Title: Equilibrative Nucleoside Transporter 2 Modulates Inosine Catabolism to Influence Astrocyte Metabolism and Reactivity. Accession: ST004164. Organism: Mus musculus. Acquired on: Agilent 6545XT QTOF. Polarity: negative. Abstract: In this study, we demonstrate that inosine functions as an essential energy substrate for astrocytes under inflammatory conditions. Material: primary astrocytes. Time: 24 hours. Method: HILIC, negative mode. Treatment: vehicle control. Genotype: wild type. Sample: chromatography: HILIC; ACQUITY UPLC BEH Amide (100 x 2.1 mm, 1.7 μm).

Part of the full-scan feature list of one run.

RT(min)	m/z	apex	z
0.20	117.0	2.6e2	-
0.21	99.9	2.6e2	-
0.22	69.0	2.9e2	-
0.29	99.9	2.9e2	-
0.36	231.0	2.9e2	-
0.38	117.0	2.8e2	-
0.46	69.0	2.7e2	-
0.46	131.0	2.7e2	-
0.46	99.0	2.6e2	-
0.48	231.0	3.3e2	-
0.52	99.9	3.3e2	-
0.58	231.0	2.8e2	-
0.58	117.0	3.0e2	-
0.63	283.3	2.9e2	-
0.74	117.0	3.3e2	-
0.76	78.9	3.0e2	-
0.99	157.0	3.5e2	-
1.49	71.0	3.3e2	-
1.53	208.0	3.0e2	-
1.57	355.0	3.3e2	-
1.60	146.0	3.0e2	-
1.67	217.0	3.2e2	-
1.82	173.0	3.0e2	-
1.90	103.0	3.4e2	-
1.90	72.0	3.2e2	-
2.49	127.0	3.2e2	-
2.50	453.0	3.2e2	-
2.52	154.9	3.5e2	-
2.83	154.9	2.8e2	-
2.87	257.9	3.5e2	-
2.95	73.0	3.1e2	-
3.11	99.9	3.2e2	-
3.14	67.0	3.3e2	-
3.14	175.0	3.0e2	-
3.18	197.0	2.9e2	-
3.26	744.8	3.3e2	-
3.28	855.7	3.1e2	-
3.28	842.7	3.1e2	-
3.32	1081.7	3.0e2	-
3.32	605.9	2.7e2	-
